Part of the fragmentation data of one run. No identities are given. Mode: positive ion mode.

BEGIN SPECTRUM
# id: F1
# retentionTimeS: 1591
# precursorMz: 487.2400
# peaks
281.066, 1.00
235.088, 0.52
431.203, 0.20
217.100, 0.05
END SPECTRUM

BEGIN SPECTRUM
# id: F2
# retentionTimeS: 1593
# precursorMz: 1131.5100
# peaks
511.186, 1.00
643.333, 0.99
455.211, 0.15
END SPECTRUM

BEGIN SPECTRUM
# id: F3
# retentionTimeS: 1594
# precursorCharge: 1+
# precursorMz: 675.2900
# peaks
563.161, 1.00
619.225, 0.66
507.097, 0.23
389.150, 0.20
333.086, 0.18
675.287, 0.13
562.166, 0.08
200.991, 0.07
618.229, 0.04
END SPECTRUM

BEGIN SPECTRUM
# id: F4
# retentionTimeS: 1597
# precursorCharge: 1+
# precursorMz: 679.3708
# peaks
623.227, 1.00
291.200, 0.81
662.503, 0.78
661.433, 0.70
220.163, 0.35
550.403, 0.30
194.073, 0.26
399.390, 0.24
619.663, 0.23
621.530, 0.20
320.287, 0.18
673.201, 0.16
491.425, 0.15
382.371, 0.14
573.345, 0.14
435.457, 0.14
461.362, 0.14
567.097, 0.13
223.155, 0.13
184.101, 0.13
505.484, 0.13
280.068, 0.13
END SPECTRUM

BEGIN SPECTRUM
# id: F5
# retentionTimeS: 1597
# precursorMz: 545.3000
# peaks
487.242, 1.00
281.073, 0.31
235.112, 0.27
489.223, 0.10
217.101, 0.06
356.950, 0.04
491.107, 0.04
382.989, 0.04
93.884, 0.04
177.002, 0.03
287.216, 0.03
142.890, 0.03
END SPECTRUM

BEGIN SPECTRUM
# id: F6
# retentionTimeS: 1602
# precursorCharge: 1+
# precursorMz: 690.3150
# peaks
634.366, 1.00
681.391, 0.86
672.745, 0.58
411.159, 0.47
627.615, 0.27
284.354, 0.23
673.577, 0.22
433.059, 0.19
549.534, 0.17
682.007, 0.17
369.207, 0.17
631.247, 0.17
555.474, 0.17
662.386, 0.17
521.546, 0.16
595.720, 0.16
630.513, 0.14
505.316, 0.14
635.543, 0.14
239.891, 0.12
654.472, 0.12
395.289, 0.12
END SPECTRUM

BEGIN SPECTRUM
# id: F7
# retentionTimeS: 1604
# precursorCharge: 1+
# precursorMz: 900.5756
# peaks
621.291, 1.00
622.399, 0.20
843.763, 0.09
417.425, 0.09
816.589, 0.07
784.558, 0.06
414.385, 0.05
547.195, 0.05
591.720, 0.05
883.853, 0.05
619.423, 0.04
271.334, 0.04
788.679, 0.04
806.708, 0.03
603.505, 0.03
755.413, 0.03
END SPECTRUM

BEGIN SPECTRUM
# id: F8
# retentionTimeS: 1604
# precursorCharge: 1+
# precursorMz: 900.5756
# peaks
621.411, 1.00
900.573, 0.31
601.509, 0.20
565.036, 0.20
883.736, 0.19
509.151, 0.18
589.583, 0.16
835.647, 0.15
682.427, 0.15
844.596, 0.14
681.538, 0.14
791.155, 0.13
593.162, 0.12
584.409, 0.11
771.636, 0.10
411.980, 0.10
696.188, 0.09
603.487, 0.09
646.533, 0.08
501.589, 0.08
487.554, 0.08
278.026, 0.07
END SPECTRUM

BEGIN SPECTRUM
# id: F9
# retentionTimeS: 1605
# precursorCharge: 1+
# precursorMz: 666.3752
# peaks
621.317, 1.00
509.190, 0.39
565.254, 0.17
335.180, 0.11
279.117, 0.08
271.209, 0.06
453.127, 0.06
433.159, 0.05
END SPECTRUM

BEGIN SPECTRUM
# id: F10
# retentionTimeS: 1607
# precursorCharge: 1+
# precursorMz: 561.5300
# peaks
331.089, 1.00
505.098, 0.30
544.503, 0.19
275.026, 0.18
332.093, 0.14
239.049, 0.13
527.479, 0.09
449.037, 0.08
349.098, 0.06
506.108, 0.05
115.052, 0.05
235.885, 0.05
502.398, 0.04
556.306, 0.04
410.897, 0.04
124.123, 0.04
261.966, 0.04
189.792, 0.04
241.059, 0.04
93.983, 0.03
END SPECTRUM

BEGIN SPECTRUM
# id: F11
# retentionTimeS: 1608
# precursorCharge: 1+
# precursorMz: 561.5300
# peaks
544.514, 1.00
505.089, 0.97
280.245, 0.70
331.063, 0.28
281.278, 0.23
506.154, 0.20
526.614, 0.20
503.410, 0.14
451.218, 0.10
525.384, 0.09
543.505, 0.08
527.566, 0.06
139.073, 0.04
175.155, 0.03
264.250, 0.03
END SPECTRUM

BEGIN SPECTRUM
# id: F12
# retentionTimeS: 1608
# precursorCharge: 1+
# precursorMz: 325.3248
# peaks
307.276, 1.00
280.325, 0.42
253.236, 0.27
289.344, 0.13
205.236, 0.09
123.152, 0.08
269.227, 0.08
237.261, 0.08
179.215, 0.08
290.301, 0.06
223.269, 0.06
137.145, 0.05
227.158, 0.05
308.370, 0.05
151.192, 0.04
213.100, 0.04
255.314, 0.04
173.178, 0.03
END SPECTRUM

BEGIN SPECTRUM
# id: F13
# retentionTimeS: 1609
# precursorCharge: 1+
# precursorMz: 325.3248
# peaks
307.264, 1.00
280.212, 0.21
253.234, 0.18
289.277, 0.15
293.267, 0.07
165.094, 0.06
279.278, 0.06
237.297, 0.06
265.252, 0.06
217.173, 0.06
251.223, 0.06
149.023, 0.05
205.216, 0.04
169.135, 0.03
211.240, 0.03
END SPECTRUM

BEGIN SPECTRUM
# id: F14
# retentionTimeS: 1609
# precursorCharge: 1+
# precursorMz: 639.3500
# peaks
583.254, 1.00
527.191, 0.25
582.251, 0.23
526.189, 0.11
395.096, 0.07
394.094, 0.06
393.090, 0.04
END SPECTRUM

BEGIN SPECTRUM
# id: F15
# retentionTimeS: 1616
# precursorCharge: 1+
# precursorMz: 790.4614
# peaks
511.209, 1.00
302.195, 0.35
605.597, 0.12
343.142, 0.11
649.602, 0.10
471.198, 0.08
772.625, 0.05
455.181, 0.03
773.718, 0.03
END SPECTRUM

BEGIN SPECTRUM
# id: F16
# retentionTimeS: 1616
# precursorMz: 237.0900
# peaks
116.969, 1.00
195.038, 0.58
134.980, 0.12
152.991, 0.03
END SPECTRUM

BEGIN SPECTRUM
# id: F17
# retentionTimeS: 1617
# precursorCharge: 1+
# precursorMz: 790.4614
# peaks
511.224, 1.00
302.199, 0.35
649.588, 0.09
605.573, 0.07
471.075, 0.07
343.199, 0.06
455.117, 0.05
773.405, 0.05
END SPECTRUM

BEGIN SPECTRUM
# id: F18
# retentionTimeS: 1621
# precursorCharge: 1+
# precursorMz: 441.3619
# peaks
369.308, 1.00
423.342, 0.48
351.270, 0.10
297.210, 0.08
END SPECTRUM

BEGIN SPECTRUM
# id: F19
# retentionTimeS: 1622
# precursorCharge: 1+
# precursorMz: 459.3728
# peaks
253.078, 1.00
123.058, 0.60
197.166, 0.47
225.069, 0.43
189.106, 0.33
180.140, 0.30
337.198, 0.20
441.342, 0.12
377.719, 0.08
170.051, 0.08
145.122, 0.08
441.407, 0.08
384.226, 0.07
110.977, 0.07
131.096, 0.07
98.071, 0.07
229.964, 0.06
138.175, 0.06
229.955, 0.06
END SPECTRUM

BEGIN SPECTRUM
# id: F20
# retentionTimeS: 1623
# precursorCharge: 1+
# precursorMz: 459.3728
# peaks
441.506, 1.00
442.432, 0.36
403.230, 0.23
253.123, 0.21
387.375, 0.13
413.322, 0.11
399.394, 0.10
425.421, 0.08
197.242, 0.08
449.972, 0.07
423.385, 0.07
424.412, 0.07
177.142, 0.07
337.226, 0.06
316.339, 0.06
361.172, 0.06
123.017, 0.05
430.699, 0.05
427.361, 0.05
417.238, 0.05
281.123, 0.05
400.431, 0.05
END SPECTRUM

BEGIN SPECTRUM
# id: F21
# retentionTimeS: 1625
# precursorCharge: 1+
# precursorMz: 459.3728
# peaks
441.380, 1.00
442.446, 0.43
253.087, 0.22
423.160, 0.12
319.057, 0.11
413.489, 0.11
403.227, 0.11
359.437, 0.10
424.456, 0.10
197.216, 0.10
337.302, 0.08
387.407, 0.08
417.144, 0.08
399.414, 0.07
415.283, 0.05
305.365, 0.05
281.173, 0.05
384.672, 0.04
225.031, 0.04
254.109, 0.04
421.298, 0.04
432.273, 0.04
END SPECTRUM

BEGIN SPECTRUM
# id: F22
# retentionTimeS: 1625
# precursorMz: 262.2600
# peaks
245.206, 1.00
149.115, 0.15
163.143, 0.14
175.186, 0.12
109.145, 0.11
161.188, 0.10
123.103, 0.09
137.184, 0.09
135.126, 0.08
165.187, 0.07
121.116, 0.07
147.095, 0.06
189.245, 0.06
207.159, 0.05
151.129, 0.05
181.146, 0.04
221.109, 0.04
133.046, 0.04
177.222, 0.03
113.044, 0.03
END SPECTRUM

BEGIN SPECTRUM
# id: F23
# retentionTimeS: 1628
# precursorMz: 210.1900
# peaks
210.187, 1.00
193.161, 0.35
175.150, 0.25
95.087, 0.06
109.102, 0.05
151.150, 0.04
114.093, 0.04
128.108, 0.03
133.103, 0.02
147.118, 0.02
119.087, 0.02
149.134, 0.02
111.082, 0.01
135.118, 0.01
100.077, 0.01
END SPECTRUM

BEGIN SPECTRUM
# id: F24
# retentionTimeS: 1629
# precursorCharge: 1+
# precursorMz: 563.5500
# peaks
233.156, 1.00
374.136, 0.97
546.511, 0.42
283.940, 0.41
95.087, 0.40
353.410, 0.37
479.691, 0.32
151.035, 0.31
395.390, 0.30
408.343, 0.29
471.178, 0.29
281.161, 0.28
150.913, 0.28
337.950, 0.28
478.067, 0.27
105.846, 0.24
END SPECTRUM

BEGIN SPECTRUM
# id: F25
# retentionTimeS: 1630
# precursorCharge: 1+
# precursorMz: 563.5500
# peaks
282.193, 1.00
545.423, 0.62
546.477, 0.47
527.114, 0.39
281.247, 0.39
280.282, 0.20
325.285, 0.16
284.271, 0.15
283.280, 0.15
507.204, 0.14
264.280, 0.12
503.353, 0.12
423.843, 0.11
528.436, 0.10
491.490, 0.10
233.181, 0.10
531.334, 0.10
445.432, 0.08
234.184, 0.07
451.395, 0.07
263.238, 0.07
433.416, 0.07
END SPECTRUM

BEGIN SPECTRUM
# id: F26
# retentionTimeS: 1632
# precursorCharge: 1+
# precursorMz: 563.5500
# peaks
282.286, 1.00
546.598, 0.54
545.442, 0.46
281.259, 0.45
527.312, 0.39
283.301, 0.26
507.330, 0.19
528.443, 0.18
423.724, 0.17
491.536, 0.16
532.909, 0.15
503.438, 0.12
433.459, 0.11
531.529, 0.11
233.224, 0.10
555.317, 0.08
518.391, 0.08
466.267, 0.07
435.432, 0.07
245.251, 0.06
500.118, 0.06
352.261, 0.06
END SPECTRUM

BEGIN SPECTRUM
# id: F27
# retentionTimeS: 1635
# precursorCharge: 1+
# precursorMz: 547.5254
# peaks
280.298, 1.00
529.423, 0.45
530.567, 0.36
268.201, 0.27
263.244, 0.16
292.287, 0.15
491.263, 0.12
245.199, 0.11
407.909, 0.08
511.441, 0.08
433.233, 0.08
311.267, 0.07
515.328, 0.06
539.499, 0.06
485.565, 0.06
319.292, 0.06
517.346, 0.05
431.411, 0.04
434.322, 0.04
473.335, 0.04
313.216, 0.04
505.209, 0.03
END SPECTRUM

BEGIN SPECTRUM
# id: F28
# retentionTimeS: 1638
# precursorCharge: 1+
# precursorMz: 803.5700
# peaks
543.260, 1.00
561.272, 0.42
219.177, 0.30
220.181, 0.23
525.248, 0.21
121.030, 0.16
184.076, 0.11
311.298, 0.09
221.184, 0.08
194.839, 0.07
709.810, 0.06
364.404, 0.05
339.144, 0.05
394.474, 0.05
96.944, 0.05
480.118, 0.05
238.065, 0.05
112.128, 0.05
337.971, 0.05
192.153, 0.05
132.085, 0.04
705.190, 0.04
END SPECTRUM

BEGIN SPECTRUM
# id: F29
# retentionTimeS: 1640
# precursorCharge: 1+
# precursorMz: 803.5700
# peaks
219.119, 1.00
220.094, 0.58
525.357, 0.50
786.569, 0.46
524.407, 0.17
785.543, 0.16
221.156, 0.16
768.609, 0.11
730.498, 0.11
792.103, 0.08
663.864, 0.08
661.518, 0.07
729.330, 0.07
504.315, 0.05
709.253, 0.05
523.254, 0.04
755.748, 0.04
204.172, 0.04
543.150, 0.04
742.778, 0.04
505.329, 0.04
617.650, 0.03
END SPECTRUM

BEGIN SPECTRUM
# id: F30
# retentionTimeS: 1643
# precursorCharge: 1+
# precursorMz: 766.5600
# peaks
375.176, 1.00
431.239, 0.44
319.113, 0.08
487.303, 0.06
184.075, 0.05
END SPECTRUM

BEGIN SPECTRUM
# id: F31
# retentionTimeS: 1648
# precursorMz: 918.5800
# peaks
639.373, 1.00
638.286, 0.84
637.312, 0.83
900.297, 0.07
901.153, 0.06
582.301, 0.06
640.278, 0.04
732.494, 0.04
886.450, 0.04
END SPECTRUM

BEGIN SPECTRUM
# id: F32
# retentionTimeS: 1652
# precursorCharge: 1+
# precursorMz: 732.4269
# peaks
676.321, 1.00
183.991, 0.22
620.291, 0.19
542.379, 0.08
311.350, 0.07
541.316, 0.06
715.584, 0.06
453.192, 0.04
END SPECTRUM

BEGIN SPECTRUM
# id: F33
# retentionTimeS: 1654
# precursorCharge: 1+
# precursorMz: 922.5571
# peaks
643.304, 1.00
755.915, 0.30
887.654, 0.24
798.463, 0.20
904.118, 0.20
464.226, 0.19
864.810, 0.19
862.641, 0.18
375.849, 0.17
904.725, 0.16
680.417, 0.15
905.364, 0.15
625.114, 0.13
437.432, 0.12
915.047, 0.12
760.308, 0.12
577.604, 0.11
632.248, 0.11
689.302, 0.11
821.389, 0.09
535.538, 0.09
704.617, 0.08
END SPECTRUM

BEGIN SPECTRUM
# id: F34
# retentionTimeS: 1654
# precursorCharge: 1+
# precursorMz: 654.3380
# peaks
184.075, 1.00
185.079, 0.24
581.248, 0.22
311.298, 0.12
637.292, 0.09
542.178, 0.07
619.320, 0.07
102.036, 0.07
558.976, 0.07
491.717, 0.06
115.098, 0.06
309.293, 0.06
121.142, 0.05
127.957, 0.05
END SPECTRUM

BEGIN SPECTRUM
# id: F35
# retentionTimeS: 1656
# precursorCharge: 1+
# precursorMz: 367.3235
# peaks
295.238, 1.00
277.218, 0.46
313.225, 0.11
349.305, 0.08
259.218, 0.07
350.296, 0.06
199.144, 0.04
225.141, 0.03
END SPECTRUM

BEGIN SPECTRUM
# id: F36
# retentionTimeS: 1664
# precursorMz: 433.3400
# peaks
377.112, 1.00
321.040, 0.29
416.368, 0.19
279.114, 0.18
335.209, 0.15
415.380, 0.14
378.062, 0.09
245.021, 0.09
224.099, 0.07
205.136, 0.07
215.116, 0.06
223.073, 0.06
171.210, 0.03
322.073, 0.03
END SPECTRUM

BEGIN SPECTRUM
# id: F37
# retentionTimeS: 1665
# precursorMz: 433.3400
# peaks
377.101, 1.00
321.053, 0.27
279.086, 0.22
416.411, 0.21
335.176, 0.15
415.328, 0.14
245.053, 0.10
224.089, 0.09
205.230, 0.07
223.018, 0.06
378.167, 0.06
215.183, 0.05
398.403, 0.04
171.205, 0.04
END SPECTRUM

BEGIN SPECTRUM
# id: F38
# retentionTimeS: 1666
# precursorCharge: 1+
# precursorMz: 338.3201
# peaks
321.227, 1.00
320.290, 0.84
303.299, 0.44
267.205, 0.34
275.320, 0.12
302.370, 0.11
285.279, 0.08
240.160, 0.08
212.133, 0.06
226.173, 0.06
177.139, 0.06
297.065, 0.05
249.307, 0.05
322.048, 0.04
238.208, 0.04
95.114, 0.04
266.204, 0.04
254.173, 0.04
199.118, 0.04
227.223, 0.03
245.306, 0.03
END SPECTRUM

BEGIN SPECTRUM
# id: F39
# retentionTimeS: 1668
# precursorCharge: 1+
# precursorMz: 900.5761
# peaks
621.491, 1.00
900.588, 1.00
883.640, 0.37
601.726, 0.20
565.384, 0.15
856.136, 0.13
844.720, 0.13
311.228, 0.12
748.535, 0.10
880.551, 0.09
472.274, 0.08
840.664, 0.08
280.276, 0.07
717.774, 0.07
305.248, 0.07
838.449, 0.06
509.264, 0.06
841.365, 0.06
682.776, 0.06
622.384, 0.06
541.447, 0.05
575.721, 0.05
END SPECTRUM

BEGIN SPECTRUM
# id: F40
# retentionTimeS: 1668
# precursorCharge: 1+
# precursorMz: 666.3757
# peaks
621.316, 1.00
509.190, 0.55
433.158, 0.34
453.128, 0.27
279.117, 0.25
223.054, 0.23
271.209, 0.14
335.180, 0.10
215.145, 0.09
565.256, 0.07
377.095, 0.06
147.118, 0.05
297.128, 0.04
397.064, 0.04
245.000, 0.04
END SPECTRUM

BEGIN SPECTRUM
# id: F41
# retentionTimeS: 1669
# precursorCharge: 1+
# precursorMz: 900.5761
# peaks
621.358, 1.00
844.637, 0.54
882.614, 0.28
785.502, 0.26
865.620, 0.24
771.649, 0.23
622.552, 0.23
300.154, 0.23
665.029, 0.18
615.206, 0.18
875.226, 0.17
623.455, 0.15
577.555, 0.13
810.760, 0.13
565.375, 0.12
883.944, 0.12
311.363, 0.12
355.102, 0.12
859.628, 0.10
889.323, 0.09
532.542, 0.09
545.387, 0.08
END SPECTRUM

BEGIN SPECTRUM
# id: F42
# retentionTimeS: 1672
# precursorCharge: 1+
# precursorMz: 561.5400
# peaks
280.204, 1.00
282.201, 0.55
263.265, 0.13
544.540, 0.09
281.204, 0.08
245.237, 0.07
505.265, 0.05
543.569, 0.04
END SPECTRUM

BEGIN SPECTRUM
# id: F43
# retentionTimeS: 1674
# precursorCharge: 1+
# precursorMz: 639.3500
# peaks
583.255, 1.00
527.192, 0.25
582.252, 0.23
433.159, 0.13
526.189, 0.12
331.134, 0.09
394.094, 0.08
387.197, 0.08
395.096, 0.06
393.090, 0.04
377.095, 0.04
END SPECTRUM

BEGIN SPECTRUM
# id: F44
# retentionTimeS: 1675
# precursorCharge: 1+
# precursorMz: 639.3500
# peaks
583.252, 1.00
582.281, 0.20
433.115, 0.11
622.282, 0.05
387.181, 0.04
END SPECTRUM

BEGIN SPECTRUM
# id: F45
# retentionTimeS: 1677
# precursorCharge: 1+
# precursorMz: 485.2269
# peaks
429.130, 1.00
241.167, 0.12
271.162, 0.11
335.137, 0.11
373.043, 0.06
417.145, 0.05
215.056, 0.04
279.055, 0.03
END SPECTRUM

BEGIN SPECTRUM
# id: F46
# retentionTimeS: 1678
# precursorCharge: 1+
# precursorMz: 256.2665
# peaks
238.224, 1.00
220.278, 0.23
239.151, 0.18
195.989, 0.11
221.051, 0.11
228.261, 0.10
224.188, 0.09
192.154, 0.08
180.012, 0.08
186.024, 0.07
95.122, 0.07
212.234, 0.07
237.175, 0.05
223.230, 0.05
171.113, 0.05
213.266, 0.04
140.020, 0.04
55.071, 0.04
179.160, 0.03
67.072, 0.03
210.157, 0.03
127.088, 0.03
END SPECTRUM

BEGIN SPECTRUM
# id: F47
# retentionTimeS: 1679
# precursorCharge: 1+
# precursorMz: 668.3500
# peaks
639.328, 1.00
623.349, 0.18
433.123, 0.12
583.234, 0.04
387.156, 0.03
END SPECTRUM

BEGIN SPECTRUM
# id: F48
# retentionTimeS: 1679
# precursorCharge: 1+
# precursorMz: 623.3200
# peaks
623.324, 1.00
434.162, 0.20
435.165, 0.10
433.159, 0.10
147.119, 0.03
378.098, 0.02
245.000, 0.02
377.096, 0.02
148.122, 0.01
296.116, 0.01
567.260, 0.01
321.032, 0.01
295.112, 0.01
566.255, 0.01
379.102, 0.01
239.049, 0.01
189.166, 0.01
246.004, 0.01
190.170, 0.01
354.193, 0.01
END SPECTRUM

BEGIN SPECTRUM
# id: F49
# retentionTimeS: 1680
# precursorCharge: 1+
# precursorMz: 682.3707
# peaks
581.249, 1.00
525.185, 0.31
393.090, 0.18
637.312, 0.15
337.027, 0.07
264.271, 0.04
469.124, 0.03
END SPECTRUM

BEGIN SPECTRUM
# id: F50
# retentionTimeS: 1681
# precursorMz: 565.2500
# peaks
565.252, 1.00
509.191, 0.42
283.267, 0.37
297.128, 0.29
279.118, 0.20
271.208, 0.20
284.270, 0.18
453.127, 0.16
133.087, 0.16
215.145, 0.15
223.055, 0.13
335.180, 0.13
377.097, 0.06
282.283, 0.05
177.114, 0.05
159.082, 0.04
310.313, 0.03
299.309, 0.03
213.167, 0.03
243.178, 0.03
397.059, 0.03
241.064, 0.03
END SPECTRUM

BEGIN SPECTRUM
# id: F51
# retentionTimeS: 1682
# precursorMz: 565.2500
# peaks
509.203, 1.00
556.365, 0.31
335.192, 0.15
297.104, 0.10
283.238, 0.10
557.014, 0.10
271.248, 0.10
453.138, 0.06
547.392, 0.05
284.288, 0.05
309.338, 0.05
279.112, 0.04
215.125, 0.04
END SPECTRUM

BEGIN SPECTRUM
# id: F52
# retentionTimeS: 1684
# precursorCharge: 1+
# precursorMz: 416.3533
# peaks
345.980, 1.00
297.283, 0.55
399.327, 0.46
346.978, 0.46
361.100, 0.45
147.118, 0.36
283.266, 0.33
165.034, 0.30
305.039, 0.29
344.984, 0.25
398.314, 0.25
137.059, 0.21
223.055, 0.19
279.707, 0.17
196.160, 0.17
313.154, 0.16
201.922, 0.15
131.997, 0.15
383.694, 0.15
193.192, 0.13
END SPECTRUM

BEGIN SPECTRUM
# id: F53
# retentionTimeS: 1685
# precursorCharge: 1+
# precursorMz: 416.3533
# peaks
399.384, 1.00
398.327, 0.79
361.121, 0.72
353.364, 0.42
297.294, 0.35
371.360, 0.26
328.054, 0.14
304.329, 0.14
305.124, 0.12
381.413, 0.10
329.067, 0.10
302.262, 0.09
387.096, 0.08
370.332, 0.07
344.259, 0.06
229.982, 0.06
241.169, 0.06
211.114, 0.06
364.769, 0.05
400.308, 0.05
360.289, 0.05
187.152, 0.05
END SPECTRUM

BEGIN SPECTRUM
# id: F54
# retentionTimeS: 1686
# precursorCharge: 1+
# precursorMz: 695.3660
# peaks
311.249, 1.00
639.350, 0.85
677.443, 0.26
199.080, 0.22
678.530, 0.17
243.282, 0.12
621.398, 0.11
662.919, 0.10
415.224, 0.09
575.519, 0.09
648.479, 0.09
637.762, 0.09
670.084, 0.08
598.525, 0.08
508.946, 0.08
686.883, 0.08
658.290, 0.07
660.602, 0.07
651.277, 0.07
283.898, 0.07
369.221, 0.07
283.277, 0.07
END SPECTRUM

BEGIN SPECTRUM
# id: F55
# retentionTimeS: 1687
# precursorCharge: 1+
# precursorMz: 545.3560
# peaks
353.191, 1.00
165.033, 0.65
489.257, 0.18
297.128, 0.13
241.066, 0.12
193.136, 0.11
513.276, 0.06
147.118, 0.05
259.183, 0.03
END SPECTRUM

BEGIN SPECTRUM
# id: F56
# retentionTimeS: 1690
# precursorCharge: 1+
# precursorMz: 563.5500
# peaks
507.154, 1.00
451.092, 0.33
508.155, 0.25
452.096, 0.09
280.266, 0.06
376.459, 0.05
423.805, 0.04
298.192, 0.04
108.995, 0.04
215.136, 0.04
410.386, 0.03
101.908, 0.03
END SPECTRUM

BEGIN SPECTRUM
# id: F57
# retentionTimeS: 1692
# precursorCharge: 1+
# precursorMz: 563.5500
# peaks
282.264, 1.00
507.209, 0.40
508.186, 0.14
545.471, 0.10
281.341, 0.06
283.241, 0.05
546.312, 0.05
503.509, 0.05
527.456, 0.04
491.530, 0.04
551.921, 0.04
451.204, 0.03
END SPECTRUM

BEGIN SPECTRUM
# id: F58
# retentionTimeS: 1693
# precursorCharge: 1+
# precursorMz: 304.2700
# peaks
288.094, 1.00
129.016, 0.97
138.853, 0.96
96.118, 0.86
129.926, 0.82
226.048, 0.81
127.002, 0.78
112.119, 0.76
END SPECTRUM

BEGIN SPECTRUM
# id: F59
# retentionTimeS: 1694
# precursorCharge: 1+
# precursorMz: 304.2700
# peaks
287.229, 1.00
286.260, 0.27
269.325, 0.24
135.029, 0.06
268.291, 0.05
243.275, 0.05
191.226, 0.05
244.948, 0.05
205.236, 0.05
219.155, 0.04
215.196, 0.04
258.256, 0.03
149.192, 0.03
232.256, 0.03
END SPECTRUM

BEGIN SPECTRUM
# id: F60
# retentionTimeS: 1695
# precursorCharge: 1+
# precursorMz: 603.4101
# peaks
545.311, 1.00
594.863, 0.19
311.331, 0.11
585.415, 0.09
540.552, 0.06
312.356, 0.05
573.449, 0.04
547.672, 0.04
END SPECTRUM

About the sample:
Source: Mus musculus
Acquired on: LTQ Orbitrap Velos
Preparation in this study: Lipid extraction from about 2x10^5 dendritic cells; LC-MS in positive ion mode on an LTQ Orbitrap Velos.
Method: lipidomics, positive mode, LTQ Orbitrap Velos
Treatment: West Nile virus wild type (WNV-NY)
Time: 12 h
Material: dendritic cells
Project: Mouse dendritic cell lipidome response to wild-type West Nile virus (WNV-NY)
